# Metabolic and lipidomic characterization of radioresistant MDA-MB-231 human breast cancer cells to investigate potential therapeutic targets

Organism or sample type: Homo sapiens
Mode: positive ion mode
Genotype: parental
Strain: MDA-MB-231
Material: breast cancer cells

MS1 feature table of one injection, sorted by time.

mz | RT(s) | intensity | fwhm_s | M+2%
616.2 | 27 | 1.8e4 | 3 | -
1032.9 | 27 | 1.5e4 | 5 | -
550.2 | 27 | 1.4e4 | 1 | -
702.3 | 27 | 1.3e4 | 5 | -
628.1 | 27 | 1.3e4 | 2 | -
744.7 | 27 | 1.2e4 | 1 | -
1045.4 | 27 | 1.2e4 | 1 | -
750.4 | 27 | 1.2e4 | 1 | -
581.2 | 27 | 1.1e4 | 2 | -
657.8 | 27 | 1.0e4 | 1 | -
1099.4 | 27 | 9.6e3 | 1 | -
985.7 | 27 | 2.1e4 | 6 | -
806.6 | 27 | 2.0e4 | 9 | -
704.6 | 27 | 1.8e4 | 5 | -
531.8 | 27 | 1.7e4 | 7 | -
734.1 | 27 | 1.7e4 | 1 | -
615.4 | 27 | 1.6e4 | 2 | -
577.8 | 27 | 1.6e4 | 2 | -
646.9 | 27 | 1.3e4 | 2 | -
1015.1 | 27 | 1.2e4 | 1 | -
907.7 | 27 | 9.3e3 | 1 | -
703.4 | 27 | 2.0e4 | 7 | -
793.5 | 27 | 1.4e4 | 3 | -
684.0 | 27 | 1.3e4 | 3 | -
676.9 | 27 | 1.3e4 | 7 | -
521.7 | 27 | 1.1e4 | 3 | -
839.4 | 27 | 9.4e3 | 1 | -
620.7 | 27 | 9.3e3 | 1 | -
624.8 | 27 | 1.9e4 | 3 | -
769.5 | 27 | 1.7e4 | 2 | -
894.8 | 27 | 1.5e4 | 8 | -
606.7 | 27 | 1.4e4 | 6 | -
1156.0 | 27 | 1.4e4 | 2 | -
598.3 | 27 | 1.4e4 | 1 | -
679.6 | 27 | 1.1e4 | 1 | -
1060.3 | 27 | 1.1e4 | 1 | -
1027.8 | 27 | 1.1e4 | 1 | -
835.8 | 27 | 1.1e4 | 1 | -
656.7 | 27 | 9.5e3 | 2 | -
584.5 | 28 | 1.5e4 | 3 | -
